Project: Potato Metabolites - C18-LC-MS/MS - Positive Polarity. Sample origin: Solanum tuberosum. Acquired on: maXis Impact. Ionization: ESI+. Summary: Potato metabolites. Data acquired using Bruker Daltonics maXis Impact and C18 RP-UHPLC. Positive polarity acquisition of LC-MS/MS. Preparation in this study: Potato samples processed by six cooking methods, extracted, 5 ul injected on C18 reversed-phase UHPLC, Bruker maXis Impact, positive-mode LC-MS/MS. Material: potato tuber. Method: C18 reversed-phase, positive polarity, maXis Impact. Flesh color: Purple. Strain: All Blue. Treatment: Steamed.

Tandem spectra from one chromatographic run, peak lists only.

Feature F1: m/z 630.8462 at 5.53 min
166.086 -- 999
253.119 -- 789
326.170 -- 483
129.102 -- 474
120.079 -- 423
185.165 -- 423
86.097 -- 419
207.113 -- 417
570.324 -- 352
456.288 -- 253
183.148 -- 222
358.171 -- 215
201.122 -- 205
568.310 -- 204
187.143 -- 181
213.159 -- 176
327.127 -- 175
173.125 -- 172
136.076 -- 166
377.221 -- 159
167.091 -- 158
230.078 -- 158
387.213 -- 155
183.109 -- 153
159.077 -- 144
440.227 -- 144
316.144 -- 141
555.234 -- 138
325.187 -- 136
211.139 -- 132
235.106 -- 128
254.119 -- 127
571.324 -- 127
110.067 -- 125
130.084 -- 122
340.167 -- 122

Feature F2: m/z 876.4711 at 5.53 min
876.471 -- 999
129.100 -- 60
145.047 -- 32
293.101 -- 31
477.230 -- 31
415.198 -- 30
163.060 -- 27
141.101 -- 27
147.045 -- 26
185.101 -- 23
738.374 -- 23
778.513 -- 21
325.115 -- 20
344.155 -- 19
246.140 -- 19
362.165 -- 19
244.126 -- 19
136.074 -- 18
219.108 -- 18
697.359 -- 18
183.148 -- 17
187.102 -- 17
256.129 -- 17
223.113 -- 17
424.259 -- 17
873.287 -- 16
156.088 -- 16
251.100 -- 16
357.213 -- 16
677.314 -- 16
868.460 -- 16
233.163 -- 16
812.393 -- 16
813.314 -- 16
389.179 -- 15
260.129 -- 15

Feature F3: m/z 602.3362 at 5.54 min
183.173 -- 999
243.194 -- 284
129.101 -- 279
165.162 -- 248
207.173 -- 223
145.048 -- 220
184.176 -- 163
120.086 -- 115
189.162 -- 114
163.055 -- 113
223.169 -- 109
97.102 -- 107
109.104 -- 104
115.036 -- 101
185.168 -- 101
136.075 -- 94
101.065 -- 93
127.041 -- 93
84.079 -- 91
173.131 -- 91
185.132 -- 90
151.111 -- 87
225.182 -- 87
85.028 -- 85
163.161 -- 85
190.175 -- 85
119.104 -- 80
170.025 -- 80
158.100 -- 78
243.102 -- 78
189.093 -- 77
196.052 -- 77
208.178 -- 77
217.134 -- 77
226.187 -- 77
261.204 -- 77

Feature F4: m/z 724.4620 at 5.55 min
724.462 -- 999
722.439 -- 9
622.038 -- 6
110.070 -- 5
177.051 -- 5

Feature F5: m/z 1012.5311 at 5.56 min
1012.524 -- 999
556.328 -- 746
881.438 -- 501
1010.460 -- 440
326.167 -- 366
782.367 -- 365
557.339 -- 291
214.119 -- 288
554.253 -- 275
667.341 -- 270
765.344 -- 235
882.435 -- 230
457.201 -- 228
425.243 -- 215
650.314 -- 213
147.044 -- 212
675.320 -- 186
1008.535 -- 161
1008.854 -- 161
145.048 -- 159
489.228 -- 157
763.386 -- 153
864.399 -- 153
359.137 -- 152
397.240 -- 150
539.286 -- 150
820.404 -- 150
343.161 -- 149
458.207 -- 146
764.367 -- 142
853.438 -- 139
668.324 -- 138
783.373 -- 138
319.044 -- 137
462.220 -- 137
129.100 -- 135

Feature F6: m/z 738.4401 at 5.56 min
738.440 -- 999
120.082 -- 183
129.101 -- 132
183.146 -- 122
622.020 -- 112
454.170 -- 107
720.434 -- 107
136.076 -- 95
177.056 -- 93
199.113 -- 93
298.168 -- 90
426.243 -- 90
146.056 -- 87
253.199 -- 82
217.131 -- 80
114.089 -- 78
91.046 -- 74
213.168 -- 74
127.038 -- 73
201.164 -- 73
137.090 -- 72
286.147 -- 72
97.031 -- 71
227.173 -- 71
307.172 -- 71
466.254 -- 70
147.043 -- 70
342.139 -- 70
219.173 -- 69
213.084 -- 66
231.064 -- 66
299.120 -- 66
412.193 -- 63
736.096 -- 62
130.085 -- 61
311.173 -- 61

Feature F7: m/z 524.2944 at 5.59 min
398.341 -- 999
399.345 -- 340
129.055 -- 61
145.048 -- 51
400.349 -- 49
85.027 -- 44
109.029 -- 43
127.038 -- 42
97.028 -- 42
120.080 -- 38

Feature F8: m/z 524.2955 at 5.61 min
398.341 -- 999
399.344 -- 327
127.037 -- 128
400.348 -- 110
163.059 -- 97
97.028 -- 82
85.025 -- 78
136.073 -- 73
129.100 -- 70
130.060 -- 68
145.053 -- 65
205.105 -- 57
120.082 -- 57
147.064 -- 54
445.744 -- 52
184.109 -- 49
255.077 -- 45
121.084 -- 44
171.007 -- 43
211.151 -- 43
226.111 -- 43
227.177 -- 42
399.439 -- 42
200.087 -- 41
183.083 -- 41
401.358 -- 40
383.349 -- 39
119.046 -- 38
163.084 -- 37
174.992 -- 37
129.055 -- 36
130.106 -- 36
263.143 -- 36
91.044 -- 35
121.037 -- 35
401.116 -- 35

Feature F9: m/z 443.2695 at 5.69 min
398.340 -- 999
399.343 -- 283
400.348 -- 50
129.053 -- 47
85.029 -- 39

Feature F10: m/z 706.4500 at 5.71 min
706.450 -- 999

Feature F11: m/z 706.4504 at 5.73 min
706.450 -- 999
704.436 -- 59
199.109 -- 6
136.075 -- 6
173.127 -- 5

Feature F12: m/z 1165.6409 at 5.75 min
852.507 -- 999
853.510 -- 533
854.513 -- 166
855.515 -- 45

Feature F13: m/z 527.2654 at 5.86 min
120.080 -- 999
173.129 -- 603
166.085 -- 571
110.072 -- 433
217.134 -- 414
253.093 -- 315
245.129 -- 215
129.101 -- 173
218.133 -- 156
368.120 -- 155
350.108 -- 141
338.183 -- 138
453.207 -- 124
86.096 -- 119
265.153 -- 117
422.197 -- 117
522.760 -- 113
167.086 -- 100
121.083 -- 97
131.047 -- 97
470.720 -- 97
365.656 -- 97
414.186 -- 97
339.188 -- 95
235.106 -- 94
471.229 -- 92
414.690 -- 89
199.114 -- 88
226.114 -- 88
84.082 -- 85
181.109 -- 82
514.243 -- 81
103.054 -- 78
385.142 -- 78
235.085 -- 77
138.063 -- 75

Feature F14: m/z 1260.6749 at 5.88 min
1260.679 -- 999
616.332 -- 663
659.378 -- 477
806.445 -- 419
617.331 -- 325
546.293 -- 298
807.449 -- 261
344.159 -- 225
398.203 -- 198
362.171 -- 176
433.205 -- 170
641.360 -- 143
778.453 -- 134
215.141 -- 132
660.376 -- 131
588.333 -- 128
136.077 -- 116
518.296 -- 112
632.398 -- 110
631.386 -- 110
528.286 -- 103
332.161 -- 96
788.435 -- 94
141.102 -- 94
942.494 -- 91
475.262 -- 87
415.199 -- 86
529.283 -- 85
547.287 -- 85
299.135 -- 84
370.211 -- 83
789.437 -- 82
502.265 -- 81
169.096 -- 80
328.221 -- 80
434.217 -- 79

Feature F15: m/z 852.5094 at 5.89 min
852.509 -- 999
850.493 -- 64
145.051 -- 7

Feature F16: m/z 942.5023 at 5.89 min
939.514 -- 999
938.507 -- 657
940.516 -- 479
942.504 -- 455
218.149 -- 172
129.101 -- 161
173.127 -- 112
895.524 -- 88
201.124 -- 76
245.126 -- 70
344.196 -- 68
894.528 -- 66
478.296 -- 65
217.132 -- 61
120.080 -- 60
896.515 -- 50
230.080 -- 46
331.234 -- 45
242.182 -- 45
821.487 -- 45
491.262 -- 43
703.346 -- 40
189.081 -- 39
604.346 -- 38
822.500 -- 38
219.147 -- 38
580.778 -- 38
802.363 -- 38
430.193 -- 36
703.859 -- 36
332.240 -- 35
425.236 -- 33
183.115 -- 31
939.006 -- 30

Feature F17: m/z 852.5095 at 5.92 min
852.508 -- 999
850.495 -- 67
315.197 -- 8
297.184 -- 8
163.060 -- 8
160.125 -- 7
227.104 -- 5

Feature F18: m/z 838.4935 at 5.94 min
838.493 -- 999
86.097 -- 18
233.146 -- 17
201.121 -- 16
163.059 -- 16
136.075 -- 15
722.388 -- 14
293.102 -- 13
201.089 -- 13
211.111 -- 13
173.128 -- 12
475.232 -- 12
299.205 -- 11
259.092 -- 11
162.101 -- 11
287.204 -- 11
120.081 -- 11
620.370 -- 11
197.125 -- 11
241.078 -- 10
145.049 -- 10
101.113 -- 10
615.324 -- 10
219.139 -- 10
219.159 -- 10
132.097 -- 9
218.157 -- 9
354.168 -- 9
183.148 -- 9
245.124 -- 9
377.133 -- 9
456.164 -- 9
205.119 -- 9
216.098 -- 9
340.150 -- 9
341.119 -- 9

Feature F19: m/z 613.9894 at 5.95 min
245.128 -- 999
129.101 -- 972
217.135 -- 707
344.197 -- 539
120.081 -- 530
143.117 -- 519
219.151 -- 517
218.149 -- 510
247.141 -- 438
246.133 -- 345
491.265 -- 286
244.129 -- 255
171.116 -- 236
233.167 -- 210
589.204 -- 210
201.123 -- 182
411.246 -- 176
345.199 -- 173
474.179 -- 163
394.205 -- 159
346.088 -- 158
359.150 -- 150
604.347 -- 149
197.163 -- 146
235.106 -- 141
227.116 -- 135
144.122 -- 132
185.053 -- 128
287.139 -- 126
492.263 -- 122
220.155 -- 120
226.119 -- 120
242.187 -- 120
231.062 -- 117
463.269 -- 116
341.138 -- 115

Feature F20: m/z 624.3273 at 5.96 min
622.029 -- 999
540.006 -- 152
477.992 -- 83
558.019 -- 70
393.971 -- 46
455.989 -- 46
475.994 -- 44
415.972 -- 34
245.129 -- 31

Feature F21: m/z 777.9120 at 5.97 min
129.101 -- 999
218.150 -- 662
344.197 -- 586
777.916 -- 430
245.131 -- 347
120.079 -- 324
734.332 -- 323
621.263 -- 278
474.190 -- 275
621.248 -- 275
491.258 -- 271
604.341 -- 227
735.330 -- 205
217.130 -- 197
341.145 -- 197
233.157 -- 192
706.337 -- 192
130.103 -- 190
86.096 -- 186
136.074 -- 181
359.161 -- 179
247.142 -- 177
764.834 -- 166
219.148 -- 160
211.140 -- 159
242.185 -- 157
244.131 -- 157
505.273 -- 149
742.357 -- 147
200.135 -- 146
262.131 -- 146
315.189 -- 142
289.091 -- 140
457.169 -- 140
197.129 -- 138
145.045 -- 135

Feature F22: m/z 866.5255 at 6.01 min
866.524 -- 999
509.273 -- 71
864.503 -- 50
217.134 -- 49
245.127 -- 46
344.192 -- 35
265.155 -- 24
86.094 -- 19
201.120 -- 18
213.159 -- 18
169.095 -- 17
246.133 -- 16
166.086 -- 16
183.141 -- 15
863.511 -- 15
129.102 -- 15
173.132 -- 13
266.154 -- 13
510.270 -- 13
120.079 -- 11
784.864 -- 11
101.999 -- 11
851.345 -- 11
295.162 -- 11
643.834 -- 11
734.850 -- 11
136.074 -- 11
307.176 -- 11
200.136 -- 10
595.223 -- 10
595.777 -- 10
652.816 -- 10
702.342 -- 10
153.071 -- 10
237.129 -- 10
653.816 -- 10

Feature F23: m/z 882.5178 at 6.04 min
882.521 -- 999
253.191 -- 190
127.036 -- 182
129.099 -- 141
415.319 -- 134
880.510 -- 127
229.091 -- 125
217.136 -- 122
234.110 -- 114
389.210 -- 114
475.301 -- 112
181.113 -- 111
270.156 -- 109
866.488 -- 109
633.288 -- 106
758.375 -- 101
145.101 -- 99
183.157 -- 99
879.986 -- 99
256.142 -- 98
187.067 -- 96
379.300 -- 95
380.144 -- 95
553.300 -- 95
710.881 -- 93
666.373 -- 92
310.133 -- 90
658.352 -- 89
156.152 -- 87
201.125 -- 87
258.139 -- 86
797.448 -- 86
880.335 -- 86
125.094 -- 85
242.195 -- 85
257.115 -- 85

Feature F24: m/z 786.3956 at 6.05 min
245.128 -- 999
217.133 -- 842
173.128 -- 778
509.275 -- 588
344.197 -- 414
265.154 -- 385
201.125 -- 281
580.282 -- 258
218.136 -- 208
510.276 -- 203
166.086 -- 166
120.080 -- 161
246.131 -- 154
219.148 -- 145
174.134 -- 138
580.785 -- 125
345.197 -- 121
247.142 -- 121
266.158 -- 113
430.189 -- 110
263.100 -- 99
359.119 -- 99
559.240 -- 95
129.103 -- 95
581.285 -- 87
504.279 -- 86
602.241 -- 81
316.202 -- 77
442.157 -- 73
240.135 -- 72
355.166 -- 71
703.850 -- 70
230.079 -- 69
687.328 -- 67
784.348 -- 66
475.219 -- 60

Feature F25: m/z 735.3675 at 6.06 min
245.128 -- 999
217.133 -- 709
509.275 -- 341
120.081 -- 312
265.153 -- 307
344.196 -- 302
530.262 -- 207
529.757 -- 200
166.087 -- 175
701.310 -- 166
214.118 -- 147
266.160 -- 135
515.763 -- 132
219.149 -- 131
510.276 -- 123
197.094 -- 115
240.131 -- 110
376.183 -- 102
246.133 -- 102
182.082 -- 101
504.276 -- 99
247.142 -- 98
603.294 -- 98
230.075 -- 94
459.221 -- 94
329.151 -- 92
603.785 -- 89
227.201 -- 87
263.103 -- 87
467.234 -- 80
169.096 -- 78
218.138 -- 76
410.693 -- 76
316.199 -- 75
473.717 -- 75
209.191 -- 72

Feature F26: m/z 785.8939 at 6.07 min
245.129 -- 999
173.128 -- 771
217.133 -- 739
344.196 -- 462
509.274 -- 446
265.155 -- 381
201.122 -- 320
120.081 -- 250
166.086 -- 180
219.147 -- 130
246.131 -- 126
580.283 -- 119
430.191 -- 115
359.118 -- 108
230.077 -- 107
510.278 -- 103
218.136 -- 96
316.203 -- 92
504.284 -- 89
174.131 -- 82
345.198 -- 81
129.101 -- 77
509.746 -- 76
559.239 -- 70
580.789 -- 70
602.239 -- 70
687.335 -- 63
247.141 -- 63
263.102 -- 62
373.166 -- 58
581.288 -- 55
244.127 -- 53
749.314 -- 53
412.227 -- 52
202.129 -- 51
639.822 -- 50

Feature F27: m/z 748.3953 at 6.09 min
227.200 -- 999
145.049 -- 517
127.040 -- 324
163.061 -- 303
136.074 -- 245
245.127 -- 224
143.109 -- 203
120.080 -- 197
209.188 -- 188
622.024 -- 186
191.179 -- 178
129.100 -- 167
325.115 -- 167
189.132 -- 165
84.079 -- 155
101.061 -- 148
591.359 -- 144
185.162 -- 142
228.205 -- 142
390.231 -- 142
379.137 -- 138
130.082 -- 133
217.131 -- 133
241.067 -- 133
277.171 -- 131
437.329 -- 129
330.169 -- 123
224.181 -- 121
128.087 -- 119
635.656 -- 119
182.079 -- 116
314.210 -- 116
336.245 -- 116
212.100 -- 114
97.023 -- 112
388.725 -- 112

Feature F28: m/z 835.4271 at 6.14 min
217.134 -- 999
509.277 -- 985
245.129 -- 916
233.167 -- 768
120.080 -- 689
173.128 -- 684
129.103 -- 624
345.200 -- 601
102.056 -- 559
265.157 -- 513
510.286 -- 509
229.117 -- 495
183.116 -- 490
227.123 -- 490
166.088 -- 435
344.198 -- 421
103.056 -- 412
641.294 -- 407
646.814 -- 375
247.141 -- 361
230.076 -- 342
468.243 -- 342
244.098 -- 333
415.247 -- 314
559.260 -- 314
461.278 -- 310
778.837 -- 310
833.131 -- 305
246.139 -- 301
525.300 -- 301
175.143 -- 291
494.206 -- 291
510.758 -- 287
266.158 -- 282
529.749 -- 282
297.705 -- 278

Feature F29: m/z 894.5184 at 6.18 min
894.520 -- 999
120.081 -- 27
217.135 -- 24
891.136 -- 23
344.195 -- 18
136.077 -- 17
129.104 -- 16
890.788 -- 14
885.140 -- 14
201.127 -- 14
198.123 -- 13
245.126 -- 12
891.427 -- 12
218.149 -- 11
227.104 -- 11
243.103 -- 11
264.111 -- 11
858.537 -- 11
87.099 -- 11
195.093 -- 11
492.265 -- 11
478.305 -- 10
721.400 -- 10
200.143 -- 10
242.184 -- 10
388.215 -- 10
589.257 -- 10
116.072 -- 10
486.231 -- 10
763.357 -- 10
212.150 -- 10
604.334 -- 10
885.585 -- 9
863.344 -- 9
260.199 -- 9
353.238 -- 9

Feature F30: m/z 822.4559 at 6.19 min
229.117 -- 999
276.134 -- 715
120.079 -- 668
584.335 -- 565
326.172 -- 541
763.928 -- 528
185.165 -- 520
357.178 -- 520
129.100 -- 518
635.340 -- 494
522.259 -- 486
822.456 -- 465
328.183 -- 442
405.174 -- 421
136.077 -- 418
375.184 -- 418
585.342 -- 418
455.267 -- 415
258.106 -- 405
233.165 -- 394
183.110 -- 387
241.081 -- 381
389.217 -- 379
388.149 -- 365
230.115 -- 355
763.408 -- 355
212.103 -- 352
764.413 -- 342
165.100 -- 337
455.763 -- 331
213.157 -- 326
425.233 -- 323
145.056 -- 313
456.233 -- 297
101.069 -- 287
358.160 -- 279

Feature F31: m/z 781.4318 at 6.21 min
356.227 -- 999
129.102 -- 972
722.419 -- 626
200.099 -- 599
260.201 -- 565
130.111 -- 489
595.306 -- 486
216.133 -- 447
212.135 -- 436
120.080 -- 409
652.362 -- 406
724.359 -- 395
227.103 -- 390
418.263 -- 390
540.289 -- 390
539.808 -- 387
258.113 -- 370
213.158 -- 349
596.323 -- 307
531.792 -- 285
322.194 -- 283
621.378 -- 280
565.331 -- 274
369.165 -- 272
596.838 -- 272
723.373 -- 269
371.188 -- 263
377.210 -- 258
340.197 -- 255
347.230 -- 255
195.112 -- 250
263.135 -- 250
361.706 -- 250
215.136 -- 247
357.229 -- 247
497.248 -- 247

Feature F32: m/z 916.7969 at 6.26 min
673.385 -- 999
900.509 -- 712
772.461 -- 533
674.391 -- 417
761.818 -- 381
487.325 -- 354
762.321 -- 339
901.520 -- 305
530.232 -- 283
818.360 -- 275
631.777 -- 274
861.389 -- 257
228.135 -- 249
147.113 -- 247
574.756 -- 244
875.406 -- 228
104.053 -- 223
632.277 -- 221
260.197 -- 217
697.301 -- 212
129.102 -- 210
315.130 -- 203
539.241 -- 183
773.456 -- 181
414.195 -- 173
818.862 -- 173
102.055 -- 172
530.730 -- 172
217.080 -- 168
213.159 -- 168
531.224 -- 168
261.091 -- 167
883.487 -- 167
186.086 -- 166
375.130 -- 165
753.318 -- 162

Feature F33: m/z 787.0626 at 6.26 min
245.128 -- 999
217.134 -- 837
120.081 -- 482
265.156 -- 476
166.086 -- 408
344.193 -- 348
136.076 -- 342
509.280 -- 291
129.104 -- 284
263.106 -- 251
246.136 -- 217
138.126 -- 191
233.165 -- 186
185.162 -- 182
201.125 -- 172
226.119 -- 160
167.088 -- 155
87.057 -- 151
219.147 -- 151
247.141 -- 145
266.159 -- 145
511.276 -- 143
738.370 -- 140
627.805 -- 139
172.107 -- 138
504.285 -- 134
86.094 -- 128
227.105 -- 127
773.423 -- 122

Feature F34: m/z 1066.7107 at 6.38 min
116.070 -- 999
187.142 -- 701
1065.189 -- 483
143.116 -- 461
1064.970 -- 395
1061.470 -- 344
136.075 -- 340
86.099 -- 332
217.135 -- 332
263.140 -- 270
171.112 -- 268
120.078 -- 248
1037.200 -- 246
157.096 -- 240
117.072 -- 232
1033.521 -- 230
1037.458 -- 203
360.195 -- 199
1061.702 -- 193
218.135 -- 189
1030.487 -- 183
1060.980 -- 179
175.059 -- 177
447.242 -- 173
1007.902 -- 173
1060.721 -- 169
996.937 -- 167
272.161 -- 163
1056.022 -- 163
145.056 -- 161
1059.453 -- 159
254.152 -- 157
999.428 -- 155
1033.179 -- 155
1036.932 -- 155
1058.950 -- 153

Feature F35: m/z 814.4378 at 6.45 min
228.134 -- 999
229.118 -- 813
246.144 -- 678
276.134 -- 545
570.288 -- 471
357.177 -- 464
120.080 -- 456
326.172 -- 452
240.098 -- 450
185.164 -- 393
244.092 -- 392
356.192 -- 387
358.136 -- 330
340.147 -- 287
257.125 -- 273
456.246 -- 268
521.270 -- 266
213.159 -- 258
327.202 -- 244
425.237 -- 239
374.202 -- 223
538.322 -- 214
183.113 -- 207
404.192 -- 204
101.071 -- 192
440.215 -- 187
165.101 -- 173
504.242 -- 171
389.219 -- 171
634.357 -- 165
239.114 -- 160
571.287 -- 152
339.167 -- 136
328.189 -- 133
517.271 -- 127
212.101 -- 126

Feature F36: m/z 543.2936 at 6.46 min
185.164 -- 999
244.093 -- 864
120.080 -- 742
326.170 -- 642
183.113 -- 594
229.119 -- 575
84.048 -- 483
228.133 -- 451
340.145 -- 432
213.161 -- 424
328.191 -- 416
425.236 -- 408
276.133 -- 400
358.132 -- 394
215.102 -- 386
187.107 -- 362
214.162 -- 351
118.084 -- 332
227.068 -- 332
226.083 -- 321
327.208 -- 321
223.070 -- 319
456.248 -- 283
343.163 -- 270
324.112 -- 267
211.104 -- 262
243.107 -- 248
331.145 -- 248
454.202 -- 246
327.163 -- 240
129.098 -- 235
246.140 -- 235
397.251 -- 235
136.075 -- 224
497.271 -- 224
345.115 -- 221

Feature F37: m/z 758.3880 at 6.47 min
120.080 -- 999
229.118 -- 801
326.171 -- 748
276.132 -- 656
183.113 -- 437
258.109 -- 419
214.117 -- 405
357.176 -- 400
375.185 -- 366
457.203 -- 290
425.240 -- 262
244.090 -- 257
233.166 -- 237
440.215 -- 230
358.137 -- 224
343.161 -- 219
538.321 -- 216
247.129 -- 204
405.179 -- 197
241.081 -- 182
118.084 -- 174
397.242 -- 172
230.119 -- 168
212.101 -- 164
259.110 -- 164
522.256 -- 158
328.186 -- 144
165.103 -- 140
327.178 -- 140
539.294 -- 140
183.147 -- 137
197.088 -- 136
211.145 -- 135
261.160 -- 134
240.096 -- 129
376.191 -- 126

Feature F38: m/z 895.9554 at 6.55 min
276.132 -- 999
120.081 -- 613
229.117 -- 509
375.185 -- 463
326.170 -- 455
357.176 -- 452
678.307 -- 408
258.110 -- 397
487.232 -- 332
247.129 -- 327
293.187 -- 313
648.297 -- 305
213.163 -- 283
358.157 -- 280
522.254 -- 280
511.234 -- 278
679.308 -- 270
291.170 -- 267
593.309 -- 264
136.077 -- 261
520.247 -- 259
129.101 -- 256
241.086 -- 256
230.119 -- 253
389.219 -- 248
406.163 -- 245
501.230 -- 242
118.084 -- 237
244.108 -- 234
462.750 -- 226
745.344 -- 223
505.232 -- 218
537.267 -- 218
523.263 -- 215
165.103 -- 212
194.115 -- 210

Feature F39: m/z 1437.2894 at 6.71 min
1437.292 -- 999
116.070 -- 817
1398.595 -- 704
1398.923 -- 641
86.097 -- 481
1399.615 -- 474
1399.284 -- 463
229.153 -- 445
187.144 -- 419
1340.886 -- 357
129.104 -- 325
1349.898 -- 310
1389.636 -- 306
1364.784 -- 303
137.079 -- 292
215.144 -- 292
572.794 -- 288
136.075 -- 281
1430.627 -- 270
1396.196 -- 266
144.118 -- 255
1389.343 -- 255
1198.783 -- 252
1317.548 -- 252
91.862 -- 248
1221.839 -- 248
1345.904 -- 248
1355.895 -- 248
1405.320 -- 241
1430.947 -- 237
237.121 -- 233
1361.918 -- 233
1398.184 -- 233
1427.654 -- 233
288.136 -- 230
1412.660 -- 230

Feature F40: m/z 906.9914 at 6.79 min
229.119 -- 999
357.176 -- 880
298.213 -- 831
375.186 -- 795
276.135 -- 732
120.079 -- 666
389.215 -- 574
405.176 -- 554
754.408 -- 518
635.351 -- 500
326.171 -- 498
540.293 -- 496
185.128 -- 474
589.823 -- 411
425.230 -- 394
590.318 -- 367
118.085 -- 365
183.114 -- 362
258.108 -- 362
358.168 -- 352
261.160 -- 345
732.360 -- 345
522.252 -- 343
397.277 -- 333
185.162 -- 316
233.168 -- 314
640.367 -- 314
646.364 -- 304
230.117 -- 299
247.133 -- 294
101.074 -- 277
277.140 -- 272
720.403 -- 267
211.106 -- 260
646.863 -- 258
213.166 -- 253
